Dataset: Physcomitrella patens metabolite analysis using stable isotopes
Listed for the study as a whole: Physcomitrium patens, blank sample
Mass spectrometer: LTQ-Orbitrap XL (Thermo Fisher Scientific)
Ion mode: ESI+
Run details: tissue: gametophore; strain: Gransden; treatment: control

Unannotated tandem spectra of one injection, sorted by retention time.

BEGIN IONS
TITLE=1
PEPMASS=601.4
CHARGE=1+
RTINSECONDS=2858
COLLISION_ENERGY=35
185.1 3
203.2 2
207.1 3
209.2 4
211.2 4
221.1 14
222.2 3
225.1 5
233.3 3
269.4 2
283.2 4
299.6 3
300.4 8
311.3 3
325.4 3
361.4 5
375.3 8
377.4 4
379.3 3
393.3 4
415.5 5
417.2 3
425.3 3
427.4 5
431.5 2
443.3 3
445.4 3
508.5 3
509.2 6
521.5 3
541.4 3
543.2 3
546.9 3
564.3 3
565.4 21
583.2 100
END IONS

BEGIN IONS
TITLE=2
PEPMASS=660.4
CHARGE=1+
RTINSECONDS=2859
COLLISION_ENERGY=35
229.3 10
309.3 9
335.6 1
336.7 1
373.2 3
445.4 4
463.3 100
480.8 2
481.5 7
589.3 3
607.4 48
624.5 2
625.1 12
641.6 2
642.3 2
END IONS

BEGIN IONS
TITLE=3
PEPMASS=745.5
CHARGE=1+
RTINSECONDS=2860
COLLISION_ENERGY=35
491.5 2
509.4 1
565.5 6
581.5 3
583.5 100
595.6 2
607.6 1
625.4 2
673.4 1
691.5 2
709.4 4
727.4 6
END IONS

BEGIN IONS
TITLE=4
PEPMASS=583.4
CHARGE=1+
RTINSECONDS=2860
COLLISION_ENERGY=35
209.2 2
221.2 3
225.2 2
233.2 2
235.2 2
279.2 2
295.3 2
349.3 2
361.3 2
363.3 2
375.3 3
385.3 2
393.4 2
403.4 4
407.3 2
408.3 2
409.4 2
411.3 2
415.4 3
427.3 2
445.5 2
473.4 6
481.3 2
483.3 2
485.3 2
490.7 2
491.4 24
503.3 3
507.3 2
509.5 12
525.5 2
527.5 2
529.6 2
547.4 10
565.3 100
566.4 2
END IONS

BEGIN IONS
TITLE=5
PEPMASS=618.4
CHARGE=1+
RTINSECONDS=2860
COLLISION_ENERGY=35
197.3 8
209.2 9
221.1 20
225.0 14
233.3 17
247.2 7
255.2 18
259.2 8
261.3 7
270.4 7
271.4 10
285.2 9
289.2 7
299.3 10
313.3 7
337.4 9
347.4 7
360.4 8
365.3 12
383.3 14
401.3 8
414.3 18
431.4 7
432.3 13
477.3 8
490.1 15
490.8 11
525.3 7
526.4 8
549.3 7
564.2 8
567.6 9
582.2 86
599.5 61
600.4 100
608.9 11
END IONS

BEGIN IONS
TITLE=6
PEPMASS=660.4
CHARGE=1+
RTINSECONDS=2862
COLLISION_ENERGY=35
229.2 9
309.3 9
335.5 1
373.3 2
445.4 4
463.3 100
480.8 1
481.4 9
589.3 2
607.4 48
624.5 4
625.2 11
641.3 2
642.3 2
END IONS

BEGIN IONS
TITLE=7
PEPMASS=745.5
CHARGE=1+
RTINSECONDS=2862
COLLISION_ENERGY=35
491.5 2
565.4 7
581.5 3
583.5 100
595.3 2
607.4 1
625.6 2
673.5 2
691.4 3
709.4 4
727.5 6
END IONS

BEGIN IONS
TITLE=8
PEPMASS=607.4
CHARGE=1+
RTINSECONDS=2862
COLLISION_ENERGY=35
227.2 7
229.3 19
241.3 5
245.2 5
251.2 5
257.3 6
271.2 5
275.4 6
283.3 5
291.3 5
297.3 5
299.3 8
301.2 5
307.3 8
309.2 6
319.4 5
325.3 14
327.2 8
343.2 39
345.3 6
355.2 15
361.3 32
373.3 6
379.3 6
399.3 10
401.4 6
417.4 23
435.2 29
463.3 6
503.4 6
515.3 7
533.3 17
553.4 9
571.4 50
588.7 8
589.3 100
END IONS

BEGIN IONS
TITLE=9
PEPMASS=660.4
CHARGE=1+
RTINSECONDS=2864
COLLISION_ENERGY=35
229.2 11
309.4 10
334.5 1
373.3 2
445.3 5
463.3 100
481.2 8
589.3 2
607.3 47
624.5 3
625.2 10
641.7 1
642.5 3
END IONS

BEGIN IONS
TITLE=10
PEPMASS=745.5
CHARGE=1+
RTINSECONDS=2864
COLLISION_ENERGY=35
491.6 2
509.4 1
565.4 7
581.4 3
583.5 100
595.5 2
607.5 1
625.3 2
673.5 2
691.5 3
709.4 5
726.8 1
727.5 6
END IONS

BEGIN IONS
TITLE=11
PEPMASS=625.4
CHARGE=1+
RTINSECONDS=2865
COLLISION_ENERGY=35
227.2 1
307.2 1
309.3 2
325.5 1
339.1 2
343.3 1
355.3 2
361.3 1
373.2 10
379.2 1
390.7 3
417.2 1
435.2 1
453.2 1
463.4 3
481.2 1
515.4 1
547.1 1
551.4 1
565.0 2
565.8 2
571.4 1
575.2 3
589.3 9
593.3 1
607.2 100
608.2 6
END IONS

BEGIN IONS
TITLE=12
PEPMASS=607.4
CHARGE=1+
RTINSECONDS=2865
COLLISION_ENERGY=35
227.1 8
229.3 17
231.2 4
245.3 4
275.3 5
293.3 5
297.4 4
299.3 8
301.3 6
307.2 6
315.4 5
319.3 5
325.3 16
327.3 7
343.3 40
345.4 7
355.2 14
361.2 33
373.3 5
379.3 7
395.3 6
399.3 6
401.3 6
417.4 24
419.3 5
435.3 35
463.4 6
515.4 9
521.4 4
533.2 13
547.3 5
551.3 4
553.3 7
559.4 4
571.4 42
589.3 100
END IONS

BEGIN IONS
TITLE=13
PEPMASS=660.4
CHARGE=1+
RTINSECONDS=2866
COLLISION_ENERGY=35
229.2 8
309.4 9
373.2 3
445.5 5
463.2 100
481.2 10
589.3 2
607.4 44
624.4 4
625.1 10
641.7 2
642.5 3
END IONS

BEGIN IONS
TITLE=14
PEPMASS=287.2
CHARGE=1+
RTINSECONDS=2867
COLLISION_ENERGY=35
86.1 56
88.1 3
97.0 4
109.2 3
112.1 8
121.1 3
125.9 9
130.1 31
132.0 69
135.0 2
144.2 8
145.8 5
149.1 3
158.1 3
173.2 4
182.1 55
183.3 2
185.2 3
187.4 5
188.3 2
189.2 9
200.1 100
209.8 5
213.3 6
217.3 3
227.2 9
228.2 28
231.2 7
241.2 42
242.5 7
245.3 8
251.3 6
259.2 9
269.2 50
272.3 3
287.1 5
END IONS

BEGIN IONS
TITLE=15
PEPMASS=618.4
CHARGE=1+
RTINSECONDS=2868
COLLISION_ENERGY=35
181.2 5
209.1 6
221.2 9
223.3 5
225.3 7
233.1 8
237.2 5
239.1 5
251.3 5
255.3 6
270.2 6
271.2 5
273.3 4
277.3 7
291.1 12
292.4 6
323.3 4
360.4 6
364.5 6
365.4 8
383.2 10
414.3 16
430.5 4
432.3 9
490.5 11
498.5 5
525.5 4
526.3 9
549.3 5
564.4 9
567.5 7
581.7 6
582.4 45
583.2 4
599.6 41
600.4 100
END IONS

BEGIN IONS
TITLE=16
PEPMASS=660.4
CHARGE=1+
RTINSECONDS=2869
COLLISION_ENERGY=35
229.2 11
309.2 8
333.4 3
334.5 3
352.5 1
373.2 3
445.4 4
463.3 100
480.7 2
481.4 4
571.3 1
589.4 1
607.3 48
624.3 4
625.2 11
628.2 2
641.9 4
642.8 3
END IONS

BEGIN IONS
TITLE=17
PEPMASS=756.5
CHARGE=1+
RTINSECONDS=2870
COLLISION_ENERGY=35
319.6 10
339.4 14
348.3 8
361.5 11
444.4 10
452.3 36
462.1 14
469.2 9
470.3 26
481.5 12
499.2 17
518.6 12
523.5 11
526.3 18
544.2 12
583.4 11
594.3 15
615.4 58
633.3 9
634.8 15
639.6 8
656.6 8
657.6 8
664.0 8
667.9 13
688.4 10
692.4 18
695.4 19
697.8 9
703.1 11
706.1 10
710.1 9
715.4 10
720.3 21
738.1 100
738.7 10
END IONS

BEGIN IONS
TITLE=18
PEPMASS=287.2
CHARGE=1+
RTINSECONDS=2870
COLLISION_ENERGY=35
86.1 61
88.1 4
109.2 4
112.2 8
126.1 13
130.2 33
132.1 92
142.3 3
143.4 5
144.2 13
146.1 6
149.2 3
161.2 3
165.1 3
172.0 3
182.1 73
185.4 6
186.3 4
187.4 5
189.2 4
191.1 4
199.3 13
200.2 100
201.2 7
203.2 7
211.3 3
228.0 27
229.1 6
231.4 7
241.4 56
245.2 6
256.0 4
259.2 9
269.1 65
270.1 3
287.2 8
END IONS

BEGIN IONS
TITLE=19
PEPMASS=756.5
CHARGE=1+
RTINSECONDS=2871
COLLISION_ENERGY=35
307.6 10
353.3 18
389.4 10
402.7 11
416.5 11
429.4 12
449.4 10
452.3 43
473.4 13
485.6 20
499.4 29
511.4 11
513.3 12
525.6 14
526.4 16
540.5 10
544.4 19
583.3 41
587.4 15
595.5 11
607.4 15
615.4 36
624.8 14
634.9 24
656.8 44
697.5 16
703.8 12
710.0 11
719.5 30
720.5 20
721.1 11
724.3 23
733.4 17
737.4 91
738.4 100
739.4 13
END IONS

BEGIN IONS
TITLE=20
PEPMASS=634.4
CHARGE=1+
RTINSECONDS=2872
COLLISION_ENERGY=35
184.1 100
221.3 1
378.4 3
396.1 2
451.5 1
478.4 2
493.4 3
496.3 1
542.2 2
573.1 2
597.5 2
598.6 5
615.4 10
616.4 14
617.2 4
END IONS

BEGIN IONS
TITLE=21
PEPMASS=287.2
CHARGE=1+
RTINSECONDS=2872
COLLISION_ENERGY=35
86.0 61
95.0 4
109.0 4
112.2 7
119.2 4
123.1 5
126.1 11
130.1 49
132.1 86
141.7 4
144.1 8
147.1 5
157.5 6
161.0 5
165.0 7
173.1 6
175.0 7
182.2 56
186.0 7
187.6 4
189.3 5
200.1 100
201.1 5
202.6 5
205.2 6
213.1 6
227.4 11
228.2 30
229.3 13
231.2 11
241.3 46
245.3 12
255.9 4
259.1 9
269.3 45
287.2 13
END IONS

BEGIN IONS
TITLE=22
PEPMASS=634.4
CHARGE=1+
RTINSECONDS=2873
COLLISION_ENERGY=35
184.1 100
209.2 1
221.2 1
286.3 2
378.3 3
396.1 2
477.9 2
493.4 2
541.7 1
597.4 3
598.5 4
615.3 9
616.3 14
617.2 3
END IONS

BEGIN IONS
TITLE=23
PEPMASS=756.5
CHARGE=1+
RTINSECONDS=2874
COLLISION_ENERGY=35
304.2 6
313.2 8
325.5 6
338.2 9
401.5 6
452.4 24
453.1 7
470.2 6
492.8 9
499.3 16
513.5 7
519.3 8
526.5 8
544.8 15
545.5 6
549.6 11
565.5 13
593.4 14
594.4 18
598.1 6
613.3 6
615.4 13
648.2 7
652.6 6
656.6 16
658.6 8
670.6 9
675.2 12
679.1 8
697.5 12
708.7 9
715.3 7
720.5 21
724.5 7
737.6 34
738.4 100
END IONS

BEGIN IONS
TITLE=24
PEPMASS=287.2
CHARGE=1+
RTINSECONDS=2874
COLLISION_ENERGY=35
86.1 37
111.1 3
112.1 10
121.2 3
126.1 5
130.1 30
132.1 80
133.2 4
144.2 14
161.1 4
173.3 3
175.3 3
179.3 4
182.1 40
187.0 5
191.1 4
196.1 4
200.1 100
201.1 5
203.2 3
205.1 8
213.3 6
215.2 3
227.1 10
228.1 20
229.3 15
231.2 5
240.6 3
241.3 39
242.3 3
245.2 8
256.3 5
259.2 8
269.2 57
270.4 5
287.1 8
END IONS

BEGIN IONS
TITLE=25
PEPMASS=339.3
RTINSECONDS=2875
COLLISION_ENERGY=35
109.1 1
114.1 1
128.2 1
135.2 2
149.2 1
163.1 2
170.3 1
182.2 1
184.1 2
198.2 1
210.2 37
212.2 1
213.2 1
224.3 1
226.2 1
240.3 1
241.4 1
252.3 12
255.3 2
268.2 2
269.4 2
280.3 100
283.2 1
297.3 1
303.3 10
304.5 18
320.7 2
321.3 15
322.4 26
END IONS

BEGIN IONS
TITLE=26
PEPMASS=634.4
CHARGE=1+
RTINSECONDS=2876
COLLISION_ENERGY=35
184.1 100
210.4 1
221.2 1
377.4 1
378.2 3
388.8 1
393.2 1
396.2 1
451.3 2
474.8 1
478.4 2
493.5 2
496.4 2
573.8 1
576.0 1
587.4 1
598.0 3
599.0 1
615.6 10
616.4 10
617.3 1
END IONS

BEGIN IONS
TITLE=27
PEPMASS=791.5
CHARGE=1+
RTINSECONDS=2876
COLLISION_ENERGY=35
281.5 11
335.3 9
341.2 12
362.7 10
401.3 12
421.4 8
466.5 13
467.4 12
475.0 9
492.4 8
504.1 9
513.2 9
523.4 9
533.9 9
541.6 10
570.2 8
583.3 11
585.7 17
587.4 9
593.1 11
611.3 51
629.4 100
651.8 15
653.6 20
666.7 7
689.6 12
691.3 18
698.7 14
703.5 21
737.3 17
738.3 8
745.4 9
755.4 60
759.4 12
773.4 71
774.2 16
END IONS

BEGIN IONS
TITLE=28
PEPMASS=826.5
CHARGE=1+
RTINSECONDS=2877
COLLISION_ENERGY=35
313.4 25
339.3 4
373.2 20
467.4 100
484.4 8
485.1 5
511.8 1
571.1 1
593.1 4
611.3 30
615.3 2
627.9 8
628.9 51
629.7 1
663.6 4
664.7 2
665.7 1
735.9 1
737.1 1
773.3 7
788.6 2
790.2 9
790.8 11
791.5 1
794.2 2
808.3 7
812.4 1
END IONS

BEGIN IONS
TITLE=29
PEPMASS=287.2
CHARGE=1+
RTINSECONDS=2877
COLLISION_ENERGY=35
86.1 53
97.1 4
111.2 3
112.1 6
123.0 3
126.1 9
130.1 25
132.0 80
133.1 4
144.1 9
146.1 3
149.2 6
177.3 4
182.1 50
183.0 3
185.1 4
186.2 3
189.3 4
191.2 3
194.9 4
196.2 5
200.1 100
201.1 4
213.2 6
227.3 7
228.3 33
229.2 26
231.1 5
241.2 50
242.3 3
245.0 6
251.1 3
259.3 5
269.3 57
272.3 4
287.2 8
END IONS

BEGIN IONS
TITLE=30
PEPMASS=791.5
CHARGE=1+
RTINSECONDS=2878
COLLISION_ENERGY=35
250.1 10
278.4 10
287.0 6
305.3 7
313.4 10
355.5 10
373.2 15
430.0 12
439.0 7
457.4 7
467.2 13
491.5 8
493.5 7
496.4 7
553.5 6
581.5 8
597.7 12
606.5 11
610.9 9
611.6 27
628.6 28
629.5 33
650.4 10
663.7 7
667.7 11
677.6 8
689.3 7
691.5 8
693.4 11
697.0 7
701.4 23
704.9 20
709.4 14
727.4 7
755.1 13
773.3 100
END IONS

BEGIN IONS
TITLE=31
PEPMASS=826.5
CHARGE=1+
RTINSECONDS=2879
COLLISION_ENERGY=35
313.4 22
339.3 1
373.2 11
467.4 100
484.3 2
484.9 2
575.5 3
593.6 4
611.4 30
615.3 2
627.1 1
628.3 8
629.0 28
630.7 1
631.7 1
773.4 7
790.4 14
791.3 1
807.5 2
808.5 3
END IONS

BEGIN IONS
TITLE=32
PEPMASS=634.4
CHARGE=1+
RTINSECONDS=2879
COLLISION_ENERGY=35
184.1 100
221.3 1
286.0 1
337.5 1
339.2 1
374.2 1
378.2 4
395.7 1
451.5 1
478.7 2
493.5 2
496.4 2
542.5 2
549.4 1
559.4 1
574.1 1
596.7 1
598.6 2
615.4 11
616.4 17
617.3 4
END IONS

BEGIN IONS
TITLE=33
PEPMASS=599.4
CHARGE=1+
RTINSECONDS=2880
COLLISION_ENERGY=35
207.3 3
209.3 3
221.2 22
233.2 6
251.3 3
259.3 3
287.3 3
299.3 6
303.2 3
305.0 3
311.3 4
313.4 3
341.3 4
347.3 3
361.3 6
365.3 5
373.4 5
377.4 5
379.4 4
391.2 12
401.3 4
418.7 3
419.4 7
427.3 3
431.2 6
441.5 3
443.3 4
445.4 3
499.4 6
507.4 18
525.5 6
541.4 3
543.5 6
563.5 21
580.7 13
581.4 100
END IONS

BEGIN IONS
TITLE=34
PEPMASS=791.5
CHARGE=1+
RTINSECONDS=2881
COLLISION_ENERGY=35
281.3 2
313.3 26
373.2 31
401.1 3
467.3 44
502.6 1
517.0 1
529.1 1
575.5 2
593.0 11
609.8 1
610.8 9
611.5 71
627.4 4
628.2 11
629.0 100
630.3 1
647.3 1
691.6 1
755.3 2
771.4 5
772.6 18
773.3 66
774.3 2
END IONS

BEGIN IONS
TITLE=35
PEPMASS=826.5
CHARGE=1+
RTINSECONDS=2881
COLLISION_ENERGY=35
313.3 22
339.1 2
373.3 18
401.1 2
467.5 100
483.5 1
484.4 5
485.1 2
525.6 1
592.7 3
598.7 1
611.4 35
615.5 1
628.2 10
629.1 39
773.2 7
789.9 6
790.9 7
807.0 2
808.3 5
END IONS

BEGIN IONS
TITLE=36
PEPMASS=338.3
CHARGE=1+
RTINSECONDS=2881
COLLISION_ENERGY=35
109.1 3
111.1 3
121.0 2
123.1 3
125.0 2
128.2 3
135.2 4
139.1 2
142.2 3
149.2 5
153.1 2
156.1 3
163.2 5
167.2 2
170.2 3
177.2 4
181.2 2
184.2 4
191.2 4
198.3 4
205.3 3
209.1 2
212.3 5
219.3 2
223.2 2
226.2 5
233.3 2
240.2 5
241.3 2
247.3 2
254.4 7
268.3 6
282.2 4
296.2 2
303.3 70
321.2 100
END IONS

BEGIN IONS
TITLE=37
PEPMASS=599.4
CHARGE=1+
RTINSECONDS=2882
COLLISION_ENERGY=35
209.3 4
221.1 16
223.2 3
233.2 5
247.3 3
251.3 4
261.2 3
263.3 3
273.2 3
275.2 3
277.3 4
281.2 3
295.2 3
299.2 7
311.3 4
313.2 3
315.3 3
343.3 4
359.4 3
361.3 4
365.3 4
373.3 5
377.3 5
379.2 4
391.4 10
401.4 5
419.3 6
431.4 5
441.1 4
443.3 3
507.3 20
525.3 7
543.1 6
545.4 3
563.4 13
581.3 100
END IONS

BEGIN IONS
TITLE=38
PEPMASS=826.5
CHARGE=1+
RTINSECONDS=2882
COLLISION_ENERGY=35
313.3 11
314.3 13
373.1 11
374.2 6
393.2 5
423.3 4
436.3 4
467.3 66
468.4 100
485.1 12
517.2 4
549.5 5
551.4 5
555.4 5
575.3 4
579.5 8
588.0 4
593.6 7
611.5 21
612.5 67
614.0 7
628.9 37
629.9 70
666.7 4
699.6 4
705.8 4
735.6 4
753.5 4
768.7 4
771.1 4
774.4 29
781.4 7
783.1 10
791.5 22
792.2 8
809.4 34
END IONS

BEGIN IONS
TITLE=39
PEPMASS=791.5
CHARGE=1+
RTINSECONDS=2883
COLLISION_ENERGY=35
313.2 20
355.2 1
373.3 33
401.2 3
467.4 43
575.5 2
592.5 3
593.2 7
609.5 2
611.3 73
627.7 9
628.9 100
737.5 2
755.2 2
771.2 3
772.6 15
773.3 63
END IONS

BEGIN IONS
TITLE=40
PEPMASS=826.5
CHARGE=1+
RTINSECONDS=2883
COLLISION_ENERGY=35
313.3 19
373.2 16
467.3 100
468.0 2
484.6 8
575.3 4
593.0 2
611.3 34
628.0 3
628.7 14
629.3 24
772.6 1
773.4 9
789.9 2
790.7 9
808.4 3
END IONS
